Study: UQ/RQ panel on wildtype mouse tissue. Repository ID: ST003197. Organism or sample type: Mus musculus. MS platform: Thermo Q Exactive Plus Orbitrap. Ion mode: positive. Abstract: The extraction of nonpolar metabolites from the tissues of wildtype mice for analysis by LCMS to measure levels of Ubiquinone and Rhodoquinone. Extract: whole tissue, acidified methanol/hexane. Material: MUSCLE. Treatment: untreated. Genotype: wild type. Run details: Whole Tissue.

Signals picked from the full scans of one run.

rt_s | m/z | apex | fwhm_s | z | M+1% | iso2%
250 | 723.486 | 3.8e4 | 4 | - | - | -
250 | 905.527 | 3.6e4 | 18 | - | - | -
250 | 618.620 | 3.2e4 | 27 | 1 | 28 | -
250 | 748.538 | 3.1e4 | 7 | - | - | -
250 | 769.607 | 3.0e4 | 6 | - | - | -
250 | 607.384 | 2.9e4 | 5 | - | - | -
250 | 787.462 | 2.7e4 | 23 | - | - | -
250 | 788.895 | 2.6e4 | 25 | - | - | -
250 | 740.555 | 2.5e4 | 8 | 1 | 61 | -
250 | 711.440 | 2.5e4 | 21 | - | - | -
250 | 644.373 | 2.5e4 | 27 | - | - | -
250 | 844.709 | 2.5e4 | 6 | - | - | -
250 | 670.520 | 2.4e4 | 20 | - | - | -
250 | 613.502 | 2.3e4 | 9 | - | - | -
250 | 676.515 | 2.2e4 | 7 | - | - | -
250 | 608.487 | 2.2e4 | 7 | - | - | -
250 | 779.504 | 2.1e4 | 5 | - | - | -
250 | 681.413 | 1.8e4 | 6 | - | - | -
251 | 862.505 | 3.8e4 | 12 | - | - | -
251 | 721.484 | 3.6e4 | 8 | - | - | -
251 | 723.044 | 3.0e4 | 12 | - | - | -
251 | 671.431 | 2.9e4 | 10 | - | - | -
251 | 694.024 | 2.8e4 | 8 | - | - | -
251 | 767.500 | 2.5e4 | 9 | - | - | -
251 | 715.429 | 2.4e4 | 4 | - | - | -
251 | 854.573 | 2.3e4 | 5 | - | - | -
251 | 732.428 | 2.1e4 | 26 | - | - | -
251 | 641.457 | 1.8e4 | 10 | - | - | -
251 | 636.515 | 1.6e4 | 6 | - | - | -
251 | 625.485 | 1.6e4 | 19 | - | - | -
251 | 780.578 | 4.3e4 | 3 | 2 | 62 | -
251 | 838.631 | 4.1e4 | 4 | - | - | -
251 | 797.522 | 3.8e4 | 9 | - | - | -
251 | 689.515 | 3.7e4 | 7 | - | - | -
251 | 906.538 | 3.5e4 | 6 | - | - | -
251 | 752.069 | 3.3e4 | 12 | - | - | -
251 | 665.012 | 3.1e4 | 9 | - | - | -
251 | 745.596 | 3.0e4 | 4 | - | - | -
251 | 610.499 | 2.5e4 | 11 | - | - | -
251 | 653.557 | 1.8e4 | 9 | - | - | -
